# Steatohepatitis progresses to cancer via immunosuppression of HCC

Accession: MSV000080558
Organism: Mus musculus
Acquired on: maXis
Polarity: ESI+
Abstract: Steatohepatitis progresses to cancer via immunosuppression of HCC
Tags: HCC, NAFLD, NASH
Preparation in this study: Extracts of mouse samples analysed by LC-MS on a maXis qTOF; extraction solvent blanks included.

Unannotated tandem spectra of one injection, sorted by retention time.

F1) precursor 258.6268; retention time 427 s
96.0875	16
124.1246	29
136.9310	100
154.9411	76
172.9533	42
179.9621	20
190.9602	23
210.9658	38
212.9782	17
228.9783	35
240.1611	20
246.9926	23
251.1741	19
257.1047	26

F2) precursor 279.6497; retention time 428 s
86.0963	31
104.1056	28
125.0003	42
136.9311	25
154.9432	21
162.9476	32
167.0419	13
180.9592	10
181.0271	40
184.0751	100
198.9692	12
216.9773	11
240.1005	95
241.1086	10

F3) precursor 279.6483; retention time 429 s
86.0948	51
104.1051	19
112.9918	18
118.9194	18
124.9991	36
136.9312	23
162.9470	10
172.9519	15
180.9587	12
181.0257	26
184.0730	63
198.9677	13
240.1012	100
258.0406	10

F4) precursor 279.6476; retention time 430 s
86.0942	13
104.1067	13
118.9196	12
124.9995	24
136.9300	25
149.0103	14
154.9431	10
180.9579	19
181.0240	14
184.0734	84
190.9587	11
228.9796	15
240.0989	100
241.1035	11

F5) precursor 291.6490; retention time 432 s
86.0961	40
104.1057	22
124.9984	21
131.0005	12
136.9307	9
162.9493	9
180.9589	20
181.0291	13
184.0728	63
197.0865	9
198.9698	9
216.9743	9
240.1001	100
241.1025	9

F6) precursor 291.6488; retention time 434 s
91.0528	14
104.1049	24
124.9998	22
149.0127	22
162.9483	23
181.0273	22
184.0720	100
191.1846	13
216.9785	19
231.0241	14
240.0975	37
249.1093	18
250.9993	14
255.1445	16

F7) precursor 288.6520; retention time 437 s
86.0950	26
104.1053	37
105.0681	22
109.0949	33
135.1147	22
149.1290	22
184.0740	100
214.9438	23
226.9387	21
233.0686	17
240.1000	32
251.1187	21
256.0023	38
286.7758	17

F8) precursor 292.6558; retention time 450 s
93.1199	14
109.0940	12
118.9205	15
124.9997	17
136.9331	14
184.0739	60
216.9816	12
224.1072	14
228.9748	12
240.0976	100
241.0953	12
264.1387	12
275.2036	31
284.1527	18

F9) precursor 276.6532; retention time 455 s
95.0825	78
97.0993	54
104.1045	100
138.9652	47
149.0114	40
152.9098	47
160.0584	46
180.9159	44
180.9612	79
184.0661	54
228.9687	49
247.1200	43
260.0217	47
275.1100	44

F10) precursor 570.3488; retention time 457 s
104.1053	20
122.0581	25
140.0701	9
158.0805	37
176.0906	23
184.0738	100
220.0382	12
276.0647	15
509.2642	46
510.2681	15
516.3082	55
517.3157	14
568.3378	64
570.3497	82

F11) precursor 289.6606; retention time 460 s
81.0675	15
131.0008	14
135.1189	25
136.9294	18
181.0272	16
184.0705	18
238.0007	32
240.1015	100
247.1130	25
255.0744	15
255.9953	25
269.1671	15
277.1517	31
288.1414	17

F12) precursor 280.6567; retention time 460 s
86.0952	37
95.0873	16
104.1034	20
112.9900	17
125.0003	53
136.9293	14
154.9402	18
166.0660	11
167.0432	13
172.9503	12
181.0253	30
184.0711	50
198.9661	21
240.0989	100

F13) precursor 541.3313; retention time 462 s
86.0954	17
104.1056	14
124.9985	6
146.9818	100
164.9952	5
184.0738	64
240.0999	6
339.2906	69
340.2935	12
475.2114	4
485.2638	61
486.2671	15
539.3184	5
541.3319	49

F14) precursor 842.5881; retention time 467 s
104.1052	9
146.9814	4
339.2907	5
485.2636	33
486.2663	8
544.3376	100
545.3403	28
546.3453	5

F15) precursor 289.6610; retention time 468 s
104.1056	34
148.9791	36
159.9640	38
184.0720	53
196.9331	46
197.0264	53
237.9922	34
240.1020	88
252.9619	100
256.0041	62
270.2703	48
274.0083	46
277.8187	40
280.1587	49

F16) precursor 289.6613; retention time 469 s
86.1041	20
104.1049	24
136.9341	20
156.9759	18
167.0121	21
184.0700	87
196.9306	42
237.9933	25
240.1031	100
244.9615	18
255.9991	22
256.1379	32
280.0078	20
280.8043	18

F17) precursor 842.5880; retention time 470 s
104.1058	10
146.9816	5
339.2905	5
485.2654	39
486.2683	9
544.3387	100
545.3414	28
546.3440	4

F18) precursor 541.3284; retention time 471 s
86.0948	6
104.1057	41
125.0004	4
146.9808	10
184.0761	8
339.2196	2
339.2895	11
441.2458	2
485.2656	100
486.2687	17
504.3509	3
539.3235	3
541.3309	30

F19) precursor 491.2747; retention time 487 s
176.9929	8
184.0728	3
195.0030	8
210.9647	2
220.0081	3
248.0224	8
251.0291	11
339.2923	2
353.3130	2
368.1464	5
399.2319	4
488.2691	2
488.7660	3
491.2750	100

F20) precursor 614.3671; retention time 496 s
122.0595	12
140.0719	14
158.0809	39
176.0896	21
294.0735	13
319.2266	12
341.3054	100
342.3103	17
542.3254	12
560.3328	38
561.3392	9
578.3484	10
596.3568	8
614.3661	86

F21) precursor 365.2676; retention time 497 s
123.0462	4
135.1176	2
150.0668	2
151.1163	2
163.0750	2
249.1333	1
301.2310	2
321.3283	2
345.3274	3
363.1856	1
363.2499	30
363.3352	3
363.3559	3
365.2685	100

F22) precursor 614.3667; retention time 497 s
122.0590	14
140.0703	14
158.0809	30
176.0914	20
220.0376	10
294.0757	10
319.2246	10
341.3058	72
342.3081	12
542.3344	6
560.3370	43
561.3435	9
578.3425	9
614.3640	100

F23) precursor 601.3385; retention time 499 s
104.1061	10
109.1025	3
155.0089	8
173.0205	7
184.0739	36
341.3069	100
342.3114	21
565.3151	4
580.3709	3
583.3220	13
584.3315	6
598.3869	32
599.3947	14
601.3375	4

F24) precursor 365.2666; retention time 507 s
137.0613	1
149.0563	1
210.1625	1
263.2011	1
318.1812	1
337.2050	1
342.2497	1
345.2751	1
347.2486	2
355.8058	1
363.2002	2
363.2505	19
363.3383	3
365.2662	100

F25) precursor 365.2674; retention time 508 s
81.0670	1
95.0840	1
165.0714	1
170.9266	1
184.0685	1
185.0737	1
209.1968	1
223.0759	1
223.1348	1
307.2489	1
309.1992	1
363.2523	20
363.3365	3
365.2667	100

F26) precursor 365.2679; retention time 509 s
119.0858	1
133.1066	1
141.1027	1
165.1309	1
208.0047	1
263.1886	1
265.2603	1
346.2900	1
347.2309	1
350.3101	1
363.2533	23
363.2918	3
363.3476	2
365.2672	100

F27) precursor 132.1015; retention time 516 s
86.0947	100
87.1002	3
88.0739	3
114.0551	3
132.1002	85

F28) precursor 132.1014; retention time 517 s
86.0948	100
121.9526	2
132.1013	98

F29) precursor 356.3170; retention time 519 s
81.0687	4
83.0824	6
95.0845	4
109.0993	5
262.2258	4
278.2855	38
279.2925	7
296.2968	30
320.2992	13
338.3066	100
339.3126	20
340.3092	4
354.2769	4
356.3189	57

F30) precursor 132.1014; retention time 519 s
86.0945	91
87.0965	5
132.1017	100

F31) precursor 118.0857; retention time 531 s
81.0151	9
101.0562	7
118.0833	100

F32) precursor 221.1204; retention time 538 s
91.0513	9
117.0727	8
118.0766	12
131.0004	15
134.9943	10
136.0471	8
138.0623	11
149.0251	11
150.0153	9
161.0582	10
166.0872	11
167.0258	8
208.1233	14
221.1207	100

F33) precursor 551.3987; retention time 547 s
131.0013	6
149.0110	6
197.1210	5
206.1265	9
243.1447	10
263.2406	4
319.1958	10
337.2056	20
338.2091	4
355.2162	3
374.2592	100
374.7623	44
375.2625	9
551.3991	10

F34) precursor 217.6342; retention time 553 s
82.9795	6
93.0685	5
95.0850	5
98.9796	6
109.1001	5
121.0672	4
131.0024	24
132.0031	3
149.0123	32
154.0936	4
167.0256	10
197.1207	100
197.7800	4
206.1243	71

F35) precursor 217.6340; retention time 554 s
81.0677	7
86.9742	5
95.0846	8
119.0841	5
131.0009	37
149.0123	31
161.1322	5
167.0224	15
197.1208	74
198.1291	6
199.1264	7
205.9766	4
206.1244	100
215.1161	4

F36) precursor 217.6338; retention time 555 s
81.0705	5
107.0808	3
112.9896	4
121.0997	3
131.0001	18
133.0991	3
149.0115	26
163.1459	3
167.0237	15
197.1208	73
206.0919	6
206.1249	100
215.1095	2
215.1322	6

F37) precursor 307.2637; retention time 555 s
81.0680	37
83.0828	13
93.0690	9
95.0826	53
97.0984	11
107.0681	11
123.1158	18
135.1162	16
137.1142	9
137.1340	22
261.2152	13
290.0950	15
305.2430	23
307.2660	100

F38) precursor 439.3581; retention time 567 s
86.0947	10
147.1130	12
151.0739	13
161.1323	9
163.1480	8
189.1643	22
191.1782	43
201.1637	13
203.1788	49
217.1962	9
247.1700	8
249.1847	38
393.3539	10
439.3615	100

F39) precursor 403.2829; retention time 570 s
137.0916	2
139.0924	3
175.1149	3
198.1537	3
240.2653	5
241.2712	2
284.1249	5
294.2131	3
298.2565	10
339.2585	2
384.3183	3
401.2793	16
401.3152	11
403.2845	100

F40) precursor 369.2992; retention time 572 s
86.0976	6
106.0473	5
112.0274	4
129.1112	3
132.0826	4
132.1005	7
308.2941	3
311.2946	8
336.2769	3
350.2560	5
350.7612	2
351.2815	3
367.1579	2
369.2987	100

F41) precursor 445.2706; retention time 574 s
118.0855	1
148.9945	2
183.0533	1
205.0253	3
244.0968	1
337.2817	2
353.2676	1
429.3628	1
442.3142	1
443.1915	1
443.2611	2
443.3131	19
443.3787	1
445.2688	100

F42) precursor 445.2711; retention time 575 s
95.0829	1
138.0912	1
148.9978	3
149.1083	1
164.0787	1
205.0255	6
284.1234	1
337.2777	2
400.2835	1
409.3197	1
442.3617	1
443.3168	22
443.4011	1
445.2729	100

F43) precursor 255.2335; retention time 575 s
83.0847	54
84.0791	35
93.0682	44
95.0823	61
97.0999	100
131.0027	56
139.1161	62
143.9776	37
149.1316	43
185.1640	35
187.9986	42
191.9990	49
237.2287	51
245.1389	59

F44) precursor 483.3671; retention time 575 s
86.0948	3
140.0661	2
155.0103	2
183.0437	8
202.1051	4
297.2789	3
350.7615	2
423.2896	13
441.3795	3
480.3153	3
480.3719	3
481.3053	6
481.3680	31
483.3668	100

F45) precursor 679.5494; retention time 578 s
349.2722	21
350.2615	13
350.7595	6
351.2652	2
353.2670	100
354.2697	11
513.3987	2
515.3973	10
515.8976	5

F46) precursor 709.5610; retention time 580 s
349.2703	2
350.2690	3
353.2674	100
354.2715	16
363.2707	3
377.2699	7
378.2706	5
379.2835	73
380.2859	18
381.2910	2
528.4119	3

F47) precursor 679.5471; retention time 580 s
349.2728	26
350.2654	12
350.7600	4
353.2674	100
354.2702	10
515.3984	5
515.9005	3

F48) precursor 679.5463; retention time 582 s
349.2729	29
350.2758	7
353.2673	100
354.2726	11
677.4924	9

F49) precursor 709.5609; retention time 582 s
349.2705	5
350.2711	3
353.2668	100
354.2705	21
355.2727	4
363.2684	6
363.7717	2
379.2839	79
380.2883	17
381.2895	3
528.4100	3
528.9055	2
541.9148	2

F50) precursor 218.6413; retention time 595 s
81.0687	22
83.0810	11
95.0838	17
131.0000	33
135.1051	13
135.1147	15
148.9754	19
149.0098	46
165.1665	18
167.0213	18
207.1334	100
208.1324	12
216.1316	17
217.1065	23

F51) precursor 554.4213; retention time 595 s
149.0146	3
244.1509	10
321.2108	4
339.2204	16
340.2250	4
357.2336	3
376.2755	100
376.7771	43
377.2772	12
377.7825	3
378.2749	3
395.2413	3
552.3441	3
554.4207	29

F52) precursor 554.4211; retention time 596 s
112.0282	7
121.1006	3
131.0004	4
244.1520	13
321.2110	6
339.2216	29
339.2842	3
340.2311	5
357.2314	9
376.2754	100
376.7770	58
377.2764	11
551.3830	3
554.4222	35

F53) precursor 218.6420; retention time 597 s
79.0523	13
81.0693	8
95.0833	29
112.9906	8
121.1051	8
131.0010	43
135.1220	9
149.0102	43
167.0199	34
198.1264	7
207.1339	100
216.1389	14
217.1084	19
217.1319	15

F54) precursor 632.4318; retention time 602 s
137.0610	6
173.0248	3
198.0520	11
216.0638	100
217.0674	12
308.2616	3
335.2368	3
339.2901	2
629.4319	5
629.4888	2
629.5184	3
630.3284	3
630.4487	6
632.4376	15

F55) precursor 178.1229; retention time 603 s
96.0816	13
108.0589	11
119.0494	13
135.9245	10
137.0958	14
178.1242	100

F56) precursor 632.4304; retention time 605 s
101.0700	10
137.0571	13
173.0162	7
198.0507	9
216.0276	5
216.0639	100
219.1036	4
417.3849	6
430.3573	4
493.2737	4
575.5142	4
619.6965	4
629.4193	6
630.4539	7

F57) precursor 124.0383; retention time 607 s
80.0474	4
124.0385	100

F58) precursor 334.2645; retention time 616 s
105.0706	36
122.0984	29
162.0908	15
172.1096	12
186.1255	15
187.0912	18
195.1336	37
196.1398	12
204.1357	39
286.2066	15
317.3100	23
332.2944	45
332.3361	16
334.2643	100

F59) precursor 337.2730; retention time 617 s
109.1028	2
147.1153	1
175.0812	1
186.1231	2
204.1360	2
218.1446	2
239.2020	2
241.0674	2
255.2339	1
292.2345	1
297.2074	2
317.2956	2
335.2633	7
337.2737	100

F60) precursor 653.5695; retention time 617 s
337.2724	100
338.2767	19
339.2865	38
340.2918	7
637.3091	4
638.3123	3

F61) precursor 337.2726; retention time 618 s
123.1179	1
167.0397	1
205.1670	1
250.1598	1
298.3120	1
315.1050	1
318.3050	1
326.2700	1
331.2003	1
334.7664	1
335.1935	1
335.2563	2
335.3018	1
337.2719	100

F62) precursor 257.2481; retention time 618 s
86.1043	10
89.0588	12
95.0847	14
107.0835	10
121.0972	15
132.1129	12
156.1016	11
163.1439	11
197.0246	12
212.1067	9
228.0466	13
229.0653	10
255.1481	11
257.2512	100

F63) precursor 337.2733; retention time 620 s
95.0849	2
196.1287	3
238.0314	3
285.2213	3
286.7489	3
294.2308	3
298.3192	7
303.2367	4
314.7305	3
331.2161	2
332.2198	3
335.2654	4
335.3133	6
337.2740	100

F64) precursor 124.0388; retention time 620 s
78.0308	5
124.0389	100

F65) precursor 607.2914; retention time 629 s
184.0723	4
447.2202	4
460.2276	5
461.2357	7
462.2308	3
463.2469	4
533.2563	8
534.2555	5
535.2693	12
604.4200	3
604.4722	6
605.3845	6
605.4633	5
607.2914	100

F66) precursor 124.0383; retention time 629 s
78.0331	4
80.0413	4
124.0388	100

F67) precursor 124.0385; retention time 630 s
83.0619	2
124.0378	100

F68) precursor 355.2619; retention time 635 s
81.0662	9
97.0990	12
141.1290	9
171.1332	8
237.2187	8
241.2213	8
248.2530	8
263.2343	8
265.2610	9
271.8482	10
339.2931	9
353.2673	47
353.2978	100
355.2573	88

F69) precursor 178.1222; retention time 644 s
110.0567	8
119.0474	26
130.0832	6
135.0589	6
135.9266	10
137.1103	6
153.9380	10
178.1244	100

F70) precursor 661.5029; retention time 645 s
118.0863	3
337.2345	24
338.2398	3
365.2678	5
520.4662	3
636.3743	2
657.5195	2
658.3699	2
658.4685	8
658.5462	2
659.2980	2
659.4197	2
659.4790	9
661.5004	100

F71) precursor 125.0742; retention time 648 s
83.0573	15
107.0421	11
115.9617	14
116.9774	14
117.9548	15
125.0761	100

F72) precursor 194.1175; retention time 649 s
110.9750	36
134.9048	37
135.0426	100
136.0914	36
149.0050	31
152.9344	21
152.9799	28
171.0399	51
183.1192	21

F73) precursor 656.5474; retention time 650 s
135.1177	9
155.1060	10
261.2248	13
279.2321	29
297.2442	27
315.2539	23
316.2582	12
325.2751	12
337.2354	100
338.2458	7
347.2545	32
520.4651	10
653.4282	12
653.5682	7

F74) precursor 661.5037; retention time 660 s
264.2758	2
312.2943	3
337.2311	4
506.4803	2
522.4912	5
524.5026	10
524.5765	2
582.0679	2
633.0087	2
658.4418	4
658.5073	2
659.3991	2
659.4887	8
661.5004	100

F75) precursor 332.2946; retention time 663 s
107.0830	7
118.0493	9
131.0839	7
135.1182	8
136.1146	7
147.1153	13
171.1158	7
175.1441	7
189.1239	7
270.1591	7
285.2243	7
286.2263	8
317.2950	11
332.2943	100

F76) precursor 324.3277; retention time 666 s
97.0671	19
97.0984	15
102.0635	18
109.0960	13
113.0614	13
137.1331	13
149.9928	12
210.0952	13
212.2016	13
228.8946	12
236.2331	16
261.8971	11
276.2687	11
324.3304	100

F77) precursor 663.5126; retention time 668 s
242.0825	7
263.2347	8
270.2831	7
294.2838	7
337.2367	14
522.4841	82
523.4497	8
523.4946	11
524.4998	27
599.6243	7
660.4490	8
660.4916	23
661.5034	30
663.5149	100

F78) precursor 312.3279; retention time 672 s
135.1212	4
186.1894	5
229.9691	3
255.1404	4
265.2426	4
270.2746	3
279.2380	3
284.3067	5
290.1028	3
294.3002	6
310.2786	5
310.3137	13
312.3235	100

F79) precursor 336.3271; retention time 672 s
80.9884	3
98.0610	2
98.0789	2
99.0713	2
107.0841	2
127.0881	3
135.1161	2
139.1822	4
158.7988	2
267.1256	2
270.9896	2
317.3002	9
334.3354	3
336.3289	100

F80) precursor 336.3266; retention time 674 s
89.0623	3
98.0592	4
124.0412	3
126.0880	2
149.1065	4
149.1292	3
162.9041	2
196.1716	4
210.1631	2
224.2034	3
291.1445	2
317.2990	11
319.2871	3
336.3270	100

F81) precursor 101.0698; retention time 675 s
82.0675	7
98.0067	11
99.0055	10
101.0691	100

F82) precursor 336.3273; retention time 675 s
86.0946	2
98.0592	3
126.0886	2
131.0864	3
149.0741	2
201.1429	3
206.0289	2
240.2665	2
256.2621	2
296.3260	3
317.2990	18
318.2856	4
334.3154	2
336.3274	100

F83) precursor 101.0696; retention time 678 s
88.5026	8
97.0105	9
101.0698	100

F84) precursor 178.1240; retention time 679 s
91.0510	17
119.0477	8
121.1032	8
130.9157	5
135.9306	11
138.0877	9
178.1243	100

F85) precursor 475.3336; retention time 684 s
174.0917	4
188.1117	4
215.1303	3
216.1432	8
228.1426	5
242.1476	3
243.1617	11
258.1865	100
259.1910	13
260.1882	5
399.1464	2
455.3582	3
459.2991	3
473.3016	25

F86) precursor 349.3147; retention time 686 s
88.1109	22
121.0997	15
125.0325	7
153.1035	11
156.1378	8
170.1562	8
184.1675	11
225.1220	8
259.1681	8
293.2865	9
310.3065	8
331.3115	25
347.2185	8
349.3163	100

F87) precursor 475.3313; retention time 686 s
106.9817	3
168.0826	3
174.0886	4
187.1000	3
188.1112	3
214.1258	4
215.1327	6
228.1400	11
230.1568	3
242.1565	3
243.1629	4
258.1862	100
259.1907	12
473.3069	15

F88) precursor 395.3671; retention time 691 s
83.0826	8
85.1011	9
133.1018	14
145.1011	9
147.1165	11
157.0953	9
159.1192	9
160.1293	8
173.0099	8
255.0722	7
339.3232	8
349.3054	11
393.3060	15
395.3678	100

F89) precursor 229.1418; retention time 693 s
96.0907	11
119.9723	13
140.9968	9
159.0069	7
162.0492	12
166.1559	10
181.9750	9
187.1000	7
190.0008	11
190.1033	12
229.1423	100

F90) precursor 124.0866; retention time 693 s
116.9719	1
124.0859	100

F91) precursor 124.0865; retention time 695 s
83.0575	4
124.0863	100
